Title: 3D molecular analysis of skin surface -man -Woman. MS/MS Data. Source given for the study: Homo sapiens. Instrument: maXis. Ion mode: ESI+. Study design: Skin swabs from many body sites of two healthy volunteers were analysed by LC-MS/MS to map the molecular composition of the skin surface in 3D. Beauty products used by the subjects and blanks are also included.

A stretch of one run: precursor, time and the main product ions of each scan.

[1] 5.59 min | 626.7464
311.1505:100.0%,280.1662:92.6%,404.3131:90.7%,221.1262:88.9%,101.0785:85.2%,171.1034:85.2%,614.5929:83.3%,271.1474:81.5%,566.2531:79.6%,374.9969:77.8%,161.0574:75.9%,268.9859:75.9%,442.6719:75.9%,451.9599:75.9%,609.3554:75.9%,611.3365:75.9%,401.2262:74.1%,109.1061:72.2%

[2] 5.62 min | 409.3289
178.0919:100.0%,344.1583:100.0%,343.1403:98.0%,365.2624:96.1%,407.2355:92.2%,91.9078:90.2%,311.1263:84.3%,201.9267:80.4%,196.1689:78.4%,342.1421:78.4%,375.9535:78.4%,156.0366:76.4%,330.1509:76.4%,351.1854:74.5%,144.0112:70.6%,290.8545:66.6%,368.1317:64.7%,320.2866:52.9%

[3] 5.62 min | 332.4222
314.3069:100.0%,263.7027:97.8%,280.7430:97.8%,269.0743:93.6%,313.1794:93.6%,167.9738:89.3%,169.9084:87.2%,272.0134:87.2%,215.0525:82.9%,330.2955:82.9%,297.2900:78.7%,231.8857:72.3%,227.8912:63.8%,271.9248:12.8%

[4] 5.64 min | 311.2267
142.9345:100.0%,309.1683:40.4%,293.2123:37.8%,97.0993:26.2%,247.7311:25.8%,307.2982:24.4%,255.1171:24.0%,220.7507:23.1%,296.8989:22.7%,133.0961:21.8%,297.1972:21.8%,181.1587:20.9%,161.0928:20.4%,105.0621:20.0%,268.2686:20.0%,275.2786:19.6%,215.1458:19.1%,194.0593:17.8%

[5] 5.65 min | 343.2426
341.1636:100.0%,133.0961:95.8%,305.0991:91.5%,273.0743:89.4%,287.1942:87.3%,284.2881:83.0%,167.0774:80.8%,324.0652:80.8%,157.0873:78.7%,307.8845:78.7%,211.0618:76.6%,256.7565:76.6%,253.2200:70.2%,214.0644:66.0%,228.2818:59.6%,300.1822:57.5%,306.1099:31.9%,333.0967:27.7%

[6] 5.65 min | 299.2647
284.2935:100.0%,297.1081:52.0%,130.1104:51.0%,187.8098:50.0%,258.2828:49.0%,258.2509:47.1%,211.7764:43.1%,233.0749:43.1%,282.2745:42.2%,239.2394:41.2%,257.2480:41.2%,285.0535:41.2%,191.0028:40.2%,205.0090:40.2%,281.0425:40.2%,282.3254:40.2%,96.0843:39.2%,264.2716:39.2%

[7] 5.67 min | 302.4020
284.2915:100.0%,285.2943:67.0%,254.2887:56.7%,266.2818:29.2%,267.2755:26.5%,201.8644:26.0%,95.0203:25.4%,283.2791:24.3%,168.9733:23.8%,244.9889:23.8%,110.1500:22.7%,188.0689:22.2%,157.0374:21.6%,285.2484:20.5%,240.2746:19.5%,282.2686:19.5%,204.1410:18.9%,259.1214:17.8%

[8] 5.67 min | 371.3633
255.2334:100.0%,369.2906:48.1%,348.1862:47.3%,244.1176:41.1%,369.2166:40.3%,127.1113:38.0%,229.1485:38.0%,279.0451:34.9%,126.0993:34.1%,157.0773:34.1%,305.2194:33.3%,311.1507:31.8%,188.0880:31.0%,227.0898:29.5%,325.0905:29.5%,308.9923:28.7%,325.1264:28.7%,358.1628:27.9%

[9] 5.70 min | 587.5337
574.9844:100.0%,473.2544:93.0%,490.3091:91.2%,137.0551:89.4%,328.2010:89.4%,227.1411:87.7%,400.2402:82.5%,579.3633:82.5%,573.9448:80.7%,514.2595:79.0%,544.7092:77.2%,546.3312:77.2%,150.9752:75.4%,467.4674:73.7%,349.1779:71.9%,360.8449:71.9%,374.0687:70.2%,260.1760:66.7%

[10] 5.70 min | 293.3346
160.1303:100.0%,91.0494:40.5%,211.9442:40.5%,220.0267:38.8%,219.1303:37.9%,161.1382:36.2%,191.1429:35.3%,254.1516:35.3%,255.1995:33.6%,237.1417:31.0%,158.0588:26.7%

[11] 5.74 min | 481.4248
199.1652:100.0%,479.2836:95.6%,466.2978:74.4%,442.9061:67.8%,348.1301:66.7%,415.2324:65.6%,206.0557:64.5%,199.1873:61.1%,399.2475:61.1%,290.7692:56.7%,417.4696:56.7%,200.1686:55.6%,182.2018:53.3%,265.1292:53.3%,362.2637:53.3%,404.7090:52.2%,290.8880:50.0%,465.3015:50.0%

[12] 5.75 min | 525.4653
510.6154:100.0%,199.1792:89.0%,476.9278:79.7%,505.2767:79.7%,459.7682:78.1%,507.3553:76.6%,229.1994:73.4%,523.3061:73.4%,318.2560:71.9%,371.1763:71.9%,492.2716:71.9%,385.2422:68.8%,522.2984:68.8%,267.1613:67.2%,297.8696:67.2%,431.7378:67.2%,515.8083:67.2%,521.9727:67.2%

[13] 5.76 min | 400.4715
281.2467:100.0%,390.1672:26.5%,369.8742:26.1%,353.1753:25.7%,350.0709:19.6%,283.2822:19.1%,306.0087:17.8%,270.2438:17.4%,282.2397:17.4%,398.1471:17.4%,107.0786:16.1%,123.1161:14.3%,343.1362:13.9%,198.9656:13.5%,282.2682:13.0%,284.0765:13.0%,286.2068:11.7%,225.9994:11.3%

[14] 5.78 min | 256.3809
164.1529:100.0%,107.0869:76.9%,219.8586:72.5%,193.9987:68.1%,157.1270:65.2%,240.2699:62.3%,245.2909:58.0%,239.1989:56.5%,221.1409:55.1%,155.0512:44.9%,166.9744:42.0%,222.2816:34.8%,239.1376:33.3%

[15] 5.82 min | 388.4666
270.2397:100.0%,357.0905:66.7%,269.2487:65.5%,283.0214:54.8%,297.8700:54.8%,280.9130:53.6%,230.1164:52.4%,331.1278:52.4%,328.1112:48.8%,149.9600:47.6%,324.1799:39.3%,221.1352:38.1%,237.1910:31.0%,330.9540:29.8%,358.2458:27.4%,361.6737:21.4%,385.3365:16.7%,309.6678:15.5%

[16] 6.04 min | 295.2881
293.2408:100.0%,280.2363:22.6%,160.1315:22.2%,237.2277:20.6%,143.1218:19.5%,275.1993:17.9%,217.9539:16.3%,257.2490:16.3%,253.2073:15.6%,236.0553:14.8%,173.0664:14.4%,278.2080:14.4%,157.9338:12.5%,293.1700:12.5%,131.9827:12.1%,135.0014:11.7%,205.9931:11.7%,189.8907:11.3%

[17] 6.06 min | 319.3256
130.0944:100.0%,287.0827:95.1%,289.1261:88.5%,317.3161:72.1%,278.2510:68.8%,317.2381:67.2%,224.1605:65.6%,317.2098:65.6%,317.1850:59.0%,301.2100:55.7%,226.0264:54.1%,304.2257:47.5%

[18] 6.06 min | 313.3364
106.0844:100.0%,149.0620:98.2%,263.1889:88.0%,292.9552:84.5%,266.7388:75.9%,247.1581:72.4%,311.1505:72.4%,280.2395:67.3%,229.9261:65.5%,278.2145:65.5%,221.0344:63.8%,255.2313:58.6%,311.2663:58.6%,294.0597:56.9%,265.1520:53.5%,271.1638:53.5%,153.0286:46.5%,288.6830:43.1%

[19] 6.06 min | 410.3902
132.1039:100.0%,177.0205:64.5%,369.1628:55.8%,199.1284:52.9%,181.0166:51.9%,325.1369:47.1%,360.1121:47.1%,368.3030:44.2%,392.1231:43.3%,295.2565:42.3%,203.1044:39.4%,353.1828:39.4%,367.2498:39.4%,316.8342:36.5%,351.1216:34.6%,185.0872:32.7%,225.1477:32.7%,337.1617:32.7%

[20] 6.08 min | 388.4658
132.1022:100.0%,283.2631:75.0%,133.1052:68.2%,234.9102:62.5%,364.9427:62.5%,100.1364:61.4%,306.0367:59.1%,284.2659:56.8%,269.1557:53.4%,341.2260:52.3%,114.0899:50.0%,239.1562:48.9%,297.9797:48.9%,285.2718:47.7%,372.3045:47.7%,385.7386:45.5%,379.1894:44.3%,248.0913:43.2%

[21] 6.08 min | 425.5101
322.3089:100.0%,308.2906:38.7%,365.1313:31.6%,237.0897:23.9%,403.1417:23.9%,79.9973:23.0%,382.2061:23.0%,194.8778:21.5%,295.1151:21.5%,341.2039:21.5%,163.1501:21.1%,270.9804:21.1%,193.1538:19.1%,323.3131:19.1%,371.1536:19.1%,271.0492:18.7%,183.1432:18.2%,307.2688:18.2%

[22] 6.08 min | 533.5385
513.3262:100.0%,461.2246:93.4%,369.1361:90.1%,241.1019:88.5%,351.1277:86.9%,365.1480:86.9%,441.1975:85.2%,135.0036:83.6%,121.0977:81.9%,392.2060:80.3%,149.0864:77.1%,269.1786:72.1%,526.5930:70.5%,274.9814:65.6%,446.8769:65.6%,443.1772:63.9%,530.6327:59.0%,292.9280:55.7%

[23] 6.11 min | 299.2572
237.1420:100.0%,249.1708:94.9%,214.9271:79.7%,165.1259:78.0%,245.1573:78.0%,170.1497:72.9%,282.2654:72.9%,281.0448:71.2%,132.0286:69.5%,297.1768:61.0%,257.2543:59.3%,259.9646:55.9%,99.0602:50.8%,221.0317:50.8%,231.8675:49.2%,257.2319:49.2%,145.9231:45.8%,258.2446:27.1%

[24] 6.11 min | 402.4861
283.2734:100.0%,362.2984:44.4%,200.0423:35.6%,219.0806:31.9%,284.2748:29.6%,299.1559:27.4%,341.9912:27.4%,382.0547:24.4%,400.1194:23.7%,365.8369:23.0%,397.3420:22.2%,400.3025:21.5%,282.2788:20.7%,358.1404:20.0%,316.1833:18.5%,362.1697:18.5%,134.0874:16.3%,271.2362:14.8%

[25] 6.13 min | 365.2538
343.1955:100.0%,327.1964:98.0%,339.1855:93.9%,99.0542:87.7%,305.0317:87.7%,127.8550:83.6%,240.8858:83.6%,363.2496:75.5%,82.0716:73.4%,267.3374:73.4%,271.9247:69.4%,361.2613:67.3%,220.9843:65.3%,112.9895:63.3%,220.1008:57.1%,98.9750:53.1%,276.3361:34.7%,107.0705:18.4%

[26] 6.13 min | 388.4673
283.2597:100.0%,201.9804:36.6%,132.1015:35.9%,155.1728:34.0%,284.2713:34.0%,289.1568:32.7%,237.0929:31.4%,376.1811:29.4%,191.0221:28.7%,285.2585:28.1%,341.8513:26.8%,255.0949:26.1%,341.1049:26.1%,373.2229:24.8%,209.0431:24.2%,255.9760:24.2%,285.7662:24.2%,194.8696:22.9%

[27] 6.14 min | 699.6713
681.7346:100.0%,353.1682:71.6%,401.2504:71.6%,146.8162:67.1%,370.2152:67.1%,681.4125:65.6%,256.9989:64.2%,543.3082:64.2%,190.8709:62.7%,367.2883:62.7%,503.2910:62.7%,319.1871:61.2%,355.2729:61.2%,385.1919:61.2%,371.1615:58.2%,443.1623:58.2%,335.1700:56.7%,627.3016:56.7%

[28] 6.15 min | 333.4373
119.0865:100.0%,324.7390:87.3%,331.2327:69.8%,319.1586:68.2%,213.9101:66.6%,331.2073:66.6%,313.2250:57.1%,329.6556:54.0%,134.9991:52.4%,160.1497:49.2%,249.9062:46.0%,276.1673:39.7%,180.9257:31.7%,121.0517:27.0%,212.2428:27.0%,289.9016:19.0%

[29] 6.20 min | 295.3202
293.2402:100.0%,160.1298:64.8%,277.2142:39.8%,174.8958:30.6%,171.7992:29.6%,279.2013:26.0%,153.0533:24.5%,278.2114:24.0%,208.0287:23.5%,124.1074:20.9%,161.1322:17.3%,149.9721:16.8%,239.2271:16.8%,143.1575:16.3%,232.0038:15.3%,102.0954:14.8%,292.1488:13.3%,186.2315:12.8%

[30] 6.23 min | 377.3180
297.2400:100.0%,298.2399:48.8%,133.8663:15.6%,375.2587:12.4%,277.1339:11.8%,299.2416:10.9%,335.1301:10.9%,179.0145:10.6%,265.1005:10.6%,314.1380:10.3%,227.1169:10.0%,180.1585:9.7%,209.0086:9.7%,234.8464:9.7%,375.1669:9.4%,372.0132:9.1%,242.2126:7.9%,359.2446:5.3%

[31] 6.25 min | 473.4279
271.0003:100.0%,471.3420:100.0%,133.0732:96.2%,225.1599:96.2%,271.0887:96.2%,406.9545:92.3%,172.1698:90.4%,319.1659:90.4%,470.2557:88.5%,386.2393:86.5%,471.2530:86.5%,141.1221:82.7%,365.1342:82.7%,449.1938:82.7%,134.9974:80.8%,348.2680:80.8%,202.9742:78.8%,331.1858:78.8%

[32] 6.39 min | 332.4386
91.0495:100.0%,313.8909:79.7%,312.3171:77.0%,137.1298:68.9%,258.2253:64.9%,172.8885:62.1%,273.1829:56.8%,311.0384:56.8%,241.2843:54.0%,264.9546:48.6%,104.0996:47.3%,303.6882:47.3%,230.2341:45.9%,296.9572:45.9%,188.9021:39.2%,240.2665:36.5%,329.8435:32.4%,235.1482:29.7%

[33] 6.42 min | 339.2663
303.0989:100.0%,255.1647:84.5%,296.1724:84.5%,155.0043:81.1%,240.1235:74.1%,167.0285:70.7%,233.1356:68.9%,306.3153:67.2%,141.1433:65.5%,273.1105:65.5%,301.1351:63.8%,337.1126:62.1%,231.1801:58.6%,322.3123:56.9%,142.9323:55.2%,184.9140:53.4%,81.9076:50.0%,136.0020:50.0%

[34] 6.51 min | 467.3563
198.9667:100.0%,355.0851:81.9%,465.3070:80.5%,465.7529:80.5%,337.2350:79.1%,305.2680:77.7%,402.1158:77.7%,425.2100:76.4%,242.9536:75.0%,282.7603:73.6%,292.3223:70.8%,372.1857:69.4%,362.2112:65.3%,385.2973:65.3%,252.7801:62.5%,227.1994:61.1%,306.1204:58.3%,425.4727:58.3%

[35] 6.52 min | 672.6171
255.2293:100.0%,635.8576:82.7%,670.3920:76.5%,573.6451:74.0%,669.3926:74.0%,233.0476:72.8%,268.1350:72.8%,568.0020:70.4%,595.2916:65.4%,214.9912:62.9%,300.8618:62.9%,495.8371:62.9%,659.3318:60.5%,670.7337:60.5%,173.0757:59.3%,415.2208:59.3%,261.1400:58.0%,277.7801:58.0%

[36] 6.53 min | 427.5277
324.3237:100.0%,325.3265:33.8%,309.2768:12.2%,315.0165:12.2%,310.3064:12.1%,352.6933:11.8%,155.1009:9.4%,425.2791:9.4%,416.9173:8.9%,171.0462:8.6%,267.2267:8.3%,325.3776:7.9%,109.1061:7.6%,425.3454:7.6%,381.2045:7.5%,395.8281:7.5%,371.1691:7.1%,244.2109:6.8%

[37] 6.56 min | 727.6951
663.3309:100.0%,479.2382:81.3%,641.3501:68.8%,703.1223:65.6%,339.1522:62.5%,252.0559:59.4%,375.1978:57.3%,619.3063:57.3%,723.1332:57.3%,251.8253:54.2%,420.2266:54.2%,585.2549:53.1%,710.3747:53.1%,371.1812:51.0%,299.1898:50.0%,156.0762:49.0%,188.0687:47.9%,243.1142:47.9%

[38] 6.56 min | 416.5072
283.2615:100.0%,285.2616:25.0%,343.9844:23.2%,297.2712:22.8%,125.0868:22.3%,123.1095:21.4%,149.0037:19.6%,264.1646:19.6%,269.1686:19.2%,326.1207:18.3%,332.2399:18.3%,134.1126:17.0%,372.9189:17.0%,282.8269:16.1%,195.0582:15.2%,414.2478:15.2%,284.2676:14.7%,350.2235:14.7%

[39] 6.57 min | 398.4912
309.2776:100.0%,109.1019:74.7%,271.1516:70.1%,135.1099:59.8%,339.1522:52.8%,301.8978:51.7%,352.6930:50.6%,358.9047:47.1%,330.3602:46.0%,381.1329:46.0%,199.0919:44.8%,374.7232:42.5%,380.3176:42.5%,182.0595:41.4%,396.2039:41.4%,310.2735:40.2%,357.1577:32.2%,241.8717:21.8%

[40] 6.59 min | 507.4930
124.0762:100.0%,365.1707:88.3%,505.3441:88.3%,467.8073:86.7%,344.3905:85.0%,221.1349:83.3%,357.2254:81.7%,464.1991:81.7%,278.9484:80.0%,467.1534:80.0%,142.0572:76.7%,188.8555:75.0%,228.8411:75.0%,346.2022:75.0%,414.9771:75.0%,379.0458:73.3%,437.2210:73.3%,183.1000:71.6%

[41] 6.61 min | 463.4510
377.1770:100.0%,461.0406:93.2%,371.9780:89.9%,451.4437:89.9%,288.9738:88.2%,416.2387:86.5%,200.9492:77.9%,294.2371:77.9%,134.9966:76.2%,425.0865:76.2%,380.4379:72.9%,406.2116:71.2%,114.9565:69.5%,233.1111:69.5%,300.9995:67.8%,215.0726:66.1%,387.7811:64.4%,318.6963:62.7%

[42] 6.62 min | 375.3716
354.1744:100.0%,346.9913:86.2%,373.1057:82.8%,182.9466:81.0%,282.9474:81.0%,213.1422:75.8%,362.1426:75.8%,96.9502:74.1%,373.3546:72.4%,373.1456:70.7%,320.7243:68.9%,349.3973:67.2%,123.0764:63.8%,315.1822:63.8%,332.9657:62.0%,210.9690:60.3%,227.0656:60.3%,362.8927:60.3%

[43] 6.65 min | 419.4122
417.3784:100.0%,417.2750:41.4%,364.0008:36.9%,417.2140:35.0%,325.1659:34.4%,364.2021:32.5%,333.1984:31.2%,296.1245:29.9%,317.7950:29.9%,318.7215:28.0%,214.0469:27.4%,333.1730:26.7%,358.7317:26.7%,417.0717:26.7%,312.2881:26.1%,380.7527:26.1%,143.0647:24.8%,129.0932:24.2%

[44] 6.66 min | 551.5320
548.8228:100.0%,243.1238:84.7%,397.1753:81.4%,419.1468:81.4%,215.0933:79.6%,284.1505:79.6%,487.2917:78.0%,520.3244:76.3%,462.1440:74.6%,199.1089:72.9%,537.9875:72.9%,161.1282:71.2%,224.0058:71.2%,326.7178:71.2%,516.4238:71.2%,315.0024:69.5%,505.1899:69.5%,493.3722:64.4%

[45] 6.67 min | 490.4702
244.7427:100.0%,479.8325:85.5%,132.0970:76.8%,222.0354:73.9%,488.3329:73.9%,243.1452:72.4%,407.1185:72.4%,474.3112:68.1%,380.2011:66.7%,421.0673:66.7%,446.7757:66.7%,479.3086:66.7%,359.0329:65.2%,386.9822:65.2%,473.2111:65.2%,487.8228:62.3%,198.1384:60.8%,283.1884:59.4%

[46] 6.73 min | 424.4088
385.1627:100.0%,254.1454:86.4%,367.1661:81.8%,333.2964:80.3%,293.1699:77.3%,155.0984:74.3%,309.2713:72.8%,386.1765:72.8%,383.1792:66.7%,358.2380:63.6%,289.1803:60.6%,312.1552:60.6%,376.8527:60.6%,413.7906:60.6%,261.9573:59.1%,221.0877:57.6%,405.2700:56.1%,422.2893:56.1%

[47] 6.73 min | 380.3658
76.9025:100.0%,225.9606:78.8%,378.1943:75.8%,350.1306:68.2%,375.7256:68.2%,126.0166:66.7%,161.0600:66.7%,341.1966:66.7%,377.7395:66.7%,221.1588:53.0%,260.8024:51.5%,296.6794:51.5%,349.2153:51.5%,331.1348:50.0%,339.1560:47.0%,378.3220:42.4%,293.0473:40.9%,359.2179:40.9%

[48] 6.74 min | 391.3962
389.0166:100.0%,195.1279:96.7%,307.1682:91.8%,358.2455:88.5%,177.1121:75.4%,143.8774:73.8%,133.0754:72.1%,351.1889:70.5%,297.1902:67.2%,225.1597:63.9%,105.0703:62.3%,245.9677:62.3%,330.1109:62.3%,334.9841:54.1%,183.0194:50.8%,337.0376:49.2%,353.1829:47.5%,377.2004:45.9%

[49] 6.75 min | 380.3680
341.2154:100.0%,211.0763:59.8%,347.8486:57.7%,136.1553:54.6%,320.8888:52.6%,315.0026:48.4%,177.1134:46.4%,359.2179:44.3%,183.0438:42.3%,342.2162:40.2%,350.2837:38.1%,369.2206:37.1%,291.1839:36.1%,377.7421:35.0%,249.0295:33.0%,289.1366:33.0%,363.1967:33.0%,378.3030:29.9%

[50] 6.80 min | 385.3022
342.2342:100.0%,342.2196:87.1%,343.9549:65.4%,383.3777:61.5%,332.0478:60.3%,383.1688:56.4%,204.9547:50.0%,338.0757:43.6%,293.2822:42.3%,365.1973:38.5%,317.8232:37.2%,383.3232:37.2%,381.1019:34.6%,228.7689:28.2%,347.0618:23.1%,222.2341:21.8%,346.0431:20.5%,148.9673:16.7%

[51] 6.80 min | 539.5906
133.0834:100.0%,257.2457:83.0%,371.2249:45.1%,480.4675:39.9%,258.2506:35.9%,375.1934:35.3%,178.1156:31.4%,439.2080:31.4%,169.1956:30.7%,177.1110:30.7%,387.1702:29.4%,522.4321:29.4%,179.1128:28.8%,223.0209:28.8%,353.2202:28.8%,393.1601:28.8%,503.2458:28.8%,213.2181:27.4%

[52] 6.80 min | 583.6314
493.2038:100.0%,517.4820:100.0%,355.2650:93.1%,553.8403:87.9%,538.9890:84.5%,364.3081:81.1%,169.1879:77.6%,479.2078:77.6%,551.3285:77.6%,135.0036:75.9%,271.2948:75.9%,489.1731:74.1%,566.3524:74.1%,580.3654:74.1%,489.8907:72.4%,554.3321:72.4%,314.9951:70.7%,366.3123:68.9%

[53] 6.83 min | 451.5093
133.0850:100.0%,283.1734:77.5%,385.1798:73.4%,169.1928:58.2%,138.9956:52.0%,221.1410:52.0%,167.0800:51.0%,158.9708:49.0%,177.1116:49.0%,371.2314:49.0%,378.3259:49.0%,449.2863:48.0%,156.9725:46.9%,410.1154:45.9%,419.3423:45.9%,255.2297:44.9%,306.1342:44.9%,386.1844:44.9%

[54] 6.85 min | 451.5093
133.0857:100.0%,283.0846:98.1%,449.2944:92.6%,257.2571:90.7%,348.1413:81.5%,160.1193:77.8%,301.2654:77.8%,177.1078:75.9%,284.1768:75.9%,343.1177:75.9%,363.3023:74.1%,449.1510:74.1%,283.1717:72.2%,249.2679:70.4%,315.0233:70.4%,383.1969:70.4%,209.0745:68.5%,247.1581:68.5%

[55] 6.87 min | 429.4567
311.2921:100.0%,312.2927:46.5%,386.1844:40.3%,127.1584:18.4%,210.1146:18.4%,242.8601:18.1%,244.7273:17.1%,345.9138:16.8%,109.0604:16.1%,289.1872:15.5%,427.3010:15.5%,217.0383:15.2%,427.7947:15.2%,121.1087:14.8%,158.1515:14.5%,182.9091:14.5%,285.8671:14.5%,326.9264:14.5%

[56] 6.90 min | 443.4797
139.0471:100.0%,413.7177:90.3%,441.2372:90.3%,441.2643:88.7%,201.0340:80.7%,213.1801:80.7%,137.0925:75.8%,296.7479:74.2%,266.2516:72.6%,212.1413:71.0%,282.8772:71.0%,99.0403:67.7%,197.1343:67.7%,135.1123:64.5%,223.1993:64.5%,180.9953:59.7%,160.9918:58.1%,385.1292:58.1%

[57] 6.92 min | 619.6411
480.2275:100.0%,607.9560:100.0%,361.2116:93.7%,597.3512:93.7%,583.0186:92.0%,492.6912:87.3%,251.1563:82.5%,381.2805:82.5%,597.6957:79.4%,553.8167:76.2%,521.8954:74.6%,199.0891:73.0%,289.1294:73.0%,599.3809:73.0%,352.0617:69.8%,487.7744:69.8%,434.3134:68.3%,95.0843:63.5%

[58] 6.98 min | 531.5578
497.3085:100.0%,510.2961:100.0%,188.1069:84.4%,211.2349:81.3%,256.9890:76.6%,155.0908:75.0%,156.9424:75.0%,335.8110:75.0%,211.0152:73.5%,527.0697:73.5%,344.2279:71.9%,299.1829:70.3%,213.1073:68.8%,241.1325:68.8%,514.6249:68.8%,256.9634:65.6%,199.0918:64.1%,250.9135:64.1%

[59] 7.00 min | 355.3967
283.1681:100.0%,113.0802:98.2%,181.1958:98.2%,245.2290:94.6%,291.1458:92.8%,314.3100:91.0%,219.1419:87.5%,101.0343:85.7%,237.2211:80.3%,295.2685:75.0%,100.0586:71.4%,250.2425:66.0%,297.2824:66.0%,313.1857:66.0%,265.0772:64.3%,297.0663:64.3%,135.0011:60.7%,288.9198:58.9%

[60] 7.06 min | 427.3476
117.0203:100.0%,191.0825:84.4%,237.9269:78.1%,369.1973:68.8%,425.2098:67.2%,303.2201:65.6%,142.9345:64.1%,411.3493:64.1%,268.9468:60.9%,425.3317:60.9%,147.0887:59.4%,361.2308:59.4%,286.2877:57.8%,348.3123:56.3%,298.2718:54.7%,425.3904:54.7%,199.9239:50.0%,390.8830:50.0%
